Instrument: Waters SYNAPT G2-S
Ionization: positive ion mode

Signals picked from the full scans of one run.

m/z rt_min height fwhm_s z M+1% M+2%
370.9189 0.38 2.7e6 7 1 13 48
368.9209 0.38 1.3e6 7 1 14 -
392.9006 0.38 6.2e5 8 1 13 46
248.8721 0.38 5.5e5 7 1 7 46
390.9025 0.38 3.0e5 8 1 14 -
246.8742 0.38 2.7e5 7 1 7 -
291.0112 0.38 1.7e5 7 1 14 103
385.0497 0.38 1.2e5 8 1 21 98
168.9644 0.38 1.2e5 7 1 8 94
338.3398 0.38 1.1e5 9 1 25 3
437.1903 0.38 1.0e5 8 1 25 5
241.0212 0.38 6.0e4 8 1 13 98
453.1642 0.38 4.5e4 8 1 26 13
363.0679 0.38 4.4e4 7 1 21 105
288.2882 0.38 4.1e4 8 1 19 -
162.1035 0.38 3.7e4 8 1 15 -
184.9592 0.38 3.0e4 7 1 9 98
312.9929 0.38 2.9e4 8 1 16 96
198.9747 0.38 2.9e4 8 1 9 106
415.2084 0.38 2.5e4 8 1 28 -
352.9084 0.38 2.0e4 8 1 16 49
147.0802 0.38 1.8e4 7 1 14 -
316.3192 0.38 1.4e4 8 1 23 -
393.1757 0.38 1.4e4 8 1 26 -
244.2625 0.38 1.4e4 8 1 19 -
119.0854 0.38 1.3e4 8 1 15 -
321.3135 0.38 1.3e4 9 1 21 -
350.9104 0.38 1.0e4 7 - - -
135.0552 0.38 9.8e3 7 - - -
249.1476 0.38 9.1e3 7 - - -
97.9686 0.38 8.0e3 13 - - -
295.1042 0.38 8.0e3 7 - - -
360.3217 0.38 8.0e3 10 1 23 -
323.2235 0.38 7.7e3 11 1 23 -
272.2935 0.38 7.6e3 8 1 21 -
454.8709 0.38 6.3e3 7 - - -
408.8739 0.38 6.1e3 10 - - -
332.3288 0.38 5.9e3 9 - - -
90.0462 0.38 5.7e3 7 - - -
167.9565 0.38 5.4e3 7 - - -
403.0214 0.38 5.4e3 9 - - -
169.9547 0.38 5.3e3 7 - - -
307.1399 0.38 5.2e3 8 - - -
299.2924 0.38 5.1e3 7 - - -
266.1729 0.38 5.1e3 8 - - -
401.0239 0.38 5.0e3 9 - - -
343.0033 0.38 4.7e3 8 - - -
131.0012 0.38 4.5e3 7 - - -
371.7148 0.38 4.4e3 9 - - -
372.9969 0.38 4.3e3 6 - - -
371.1605 0.38 4.1e3 7 - - -
89.0384 0.38 4.0e3 7 - - -
304.2836 0.38 4.0e3 8 - - -
336.3243 0.38 3.9e3 9 - - -
374.3007 0.38 3.8e3 10 - - -
379.1962 0.38 3.7e3 7 - - -
303.3029 0.38 3.7e3 9 - - -
538.9278 0.38 3.6e3 6 - - -
410.8720 0.38 3.6e3 9 - - -
255.0916 0.38 3.4e3 8 - - -
422.2908 0.38 3.4e3 10 - - -
746.8375 0.38 3.3e3 8 - - -
161.0290 0.38 3.2e3 7 - - -
380.2220 0.38 3.2e3 8 - - -
456.8684 0.38 3.1e3 6 - - -
452.8714 0.38 3.0e3 6 - - -
371.2734 0.38 2.9e3 7 - - -
348.2727 0.38 2.8e3 11 - - -
91.0539 0.38 2.8e3 8 - - -
376.3161 0.38 2.7e3 10 - - -
108.0566 0.38 2.7e3 7 - - -
438.8927 0.38 2.6e3 6 - - -
188.9728 0.38 2.5e3 6 - - -
352.1910 0.38 2.4e3 16 - - -
323.0194 0.38 2.4e3 7 - - -
326.9694 0.38 2.3e3 7 - - -
92.0617 0.38 2.3e3 7 - - -
744.8379 0.38 2.2e3 6 - - -
170.9799 0.38 2.0e3 7 - - -
369.1857 0.38 2.0e3 7 - - -
762.8114 0.38 2.0e3 5 - - -
123.0550 0.38 2.0e3 8 - - -
121.0645 0.38 1.9e3 9 - - -
137.0232 0.38 1.8e3 6 - - -
369.4254 0.38 1.8e3 7 - - -
274.9988 0.38 1.6e3 6 - - -
324.9723 0.38 1.5e3 5 - - -
392.3106 0.38 1.5e3 6 - - -
349.2721 0.38 1.4e3 9 - - -
432.8386 0.38 1.3e3 7 - - -
135.0801 0.38 1.3e3 9 - - -
130.9580 0.38 1.3e3 13 - - -
186.8994 0.38 1.3e3 31 - - -
365.1024 0.38 1.2e3 10 - - -
685.4298 0.40 1.2e4 13 1 49 -
340.3529 0.40 7.5e3 10 - - -
188.6476 0.40 7.0e3 10 2 29 -
271.2619 0.40 4.6e3 8 - - -
406.8761 0.40 2.9e3 10 - - -
370.2672 0.40 2.8e3 9 - - -
